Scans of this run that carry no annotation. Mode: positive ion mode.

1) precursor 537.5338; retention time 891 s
large	255.1282 / 256.0969 / 502.4782 / 503.4727 / 520.5020 / 521.4901
small	197.1005 / 213.0452 / 241.2313 / 282.2670 / 407.3519 / 425.2308 / 434.3281 / 449.2346 / 466.4040 / 477.4875 / 479.3193 / 491.0300 / 491.3759 / 518.4662 / 519.5292 / 526.8667

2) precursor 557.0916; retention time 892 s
large	282.2586 / 300.2957 / 538.4756 / 555.2313
small	283.2543 / 298.3002 / 299.2972 / 301.2478 / 310.1223 / 311.3019 / 401.3331 / 431.1771 / 502.5437 / 511.2724 / 513.1830 / 520.4335 / 521.5840 / 537.4423 / 537.8896 / 539.4548 / 540.4785 / 540.6761

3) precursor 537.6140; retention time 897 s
large	255.1395 / 518.4646 / 519.4856 / 520.5317
small	197.1060 / 213.0435 / 256.2495 / 282.3278 / 283.2401 / 366.9842 / 371.1568 / 427.1468 / 475.3953 / 478.4318 / 479.4431 / 491.4561 / 497.1936 / 500.5212 / 502.4018 / 503.5696 / 521.3573 / 521.4960

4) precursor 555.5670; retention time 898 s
large	282.2585 / 298.2330 / 300.2275 / 310.2968 / 536.4968 / 537.5050 / 538.4203
small	264.2003 / 280.2353 / 283.3201 / 299.1891 / 301.2635 / 311.2411 / 328.2728 / 383.1531 / 386.2018 / 449.1892 / 482.3061 / 511.1575 / 520.4402 / 521.3529 / 539.4738

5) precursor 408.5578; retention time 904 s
large	226.0635 / 240.1230 / 268.1319 / 350.2602 / 351.2570 / 364.3004 / 366.2618 / 367.2652 / 380.2600 / 390.2997
small	198.1763 / 224.0901 / 227.1344 / 255.1200 / 269.1608 / 282.0757 / 294.1664 / 322.1995 / 352.3285 / 365.2736 / 381.2581 / 391.3016

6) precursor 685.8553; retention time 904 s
large	292.0530 / 333.0478 / 350.1790 / 393.3977 / 405.2718 / 436.3032 / 457.2719 / 467.0845 / 560.2419 / 567.2109 / 599.3571 / 629.2093 / 647.3885 / 648.1136 / 651.4346 / 664.5938 / 666.3784 / 667.5934 / 667.7729 / 670.3654 / 676.3033 / 684.2928

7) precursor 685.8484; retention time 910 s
large	428.8683 / 513.3656 / 563.4310 / 578.7737 / 599.2976 / 600.2917 / 601.1470 / 627.3423 / 640.2407 / 644.5389 / 651.3034 / 666.2023 / 666.5369 / 668.3400
small	331.2738 / 362.2405 / 388.8974 / 429.2692 / 465.3347 / 497.2723 / 585.3497 / 586.1479

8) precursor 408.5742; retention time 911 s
large	226.1244 / 240.1391 / 268.1116 / 350.2529 / 351.2648 / 364.2556 / 365.3243 / 366.2931 / 367.3254 / 380.2665 / 390.2806 / 391.2582
small	188.0500 / 213.0850 / 256.1281 / 266.0750 / 283.2115 / 294.1349 / 322.2669 / 336.2064 / 363.3058 / 381.2979

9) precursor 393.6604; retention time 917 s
large	267.1823 / 268.1525 / 269.1362
small	134.1241 / 171.1058 / 185.1443 / 199.1299 / 211.1134 / 213.1483 / 227.1664 / 249.1356 / 251.1682 / 253.1180 / 265.2185 / 270.1775 / 283.2058 / 291.1617 / 309.1697 / 323.1685 / 335.2096 / 336.2300 / 375.2639

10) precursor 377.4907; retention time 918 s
large	251.1561 / 253.1635 / 283.2003 / 293.1803 / 294.1710 / 297.2272 / 307.2437
small	183.1200 / 185.1008 / 197.0962 / 199.1652 / 213.1458 / 223.1147 / 225.1146 / 227.0867 / 237.2114 / 252.2074 / 265.1455 / 269.1924 / 279.1423 / 295.2410 / 335.2675

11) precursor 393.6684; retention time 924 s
large	267.1644 / 268.1461 / 269.1636
small	134.0555 / 155.1603 / 157.0612 / 173.1129 / 199.0567 / 211.0942 / 225.0836 / 227.1755 / 249.1263 / 251.1669 / 253.1396 / 270.1012 / 283.2038 / 291.1487 / 309.1703 / 335.2180 / 336.3300 / 375.2790 / 376.3472

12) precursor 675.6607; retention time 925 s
large	419.1262 / 420.1646 / 541.3278 / 542.2555
small	263.0223 / 285.1285 / 297.0844 / 323.1436 / 324.2857 / 337.1699 / 349.9917 / 376.2718 / 391.2609 / 407.0998 / 440.0283 / 489.3358 / 537.1995 / 640.2037 / 640.9886 / 641.1431 / 657.3345 / 673.3657

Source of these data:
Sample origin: Fungi
Instrument: amaZon X
Preparation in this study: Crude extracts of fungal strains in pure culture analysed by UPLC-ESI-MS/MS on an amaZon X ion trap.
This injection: setting: root endosphere isolate; method: UPLC-ESI-MS/MS, amaZon X; material: crude extract of pure fungal culture
Study: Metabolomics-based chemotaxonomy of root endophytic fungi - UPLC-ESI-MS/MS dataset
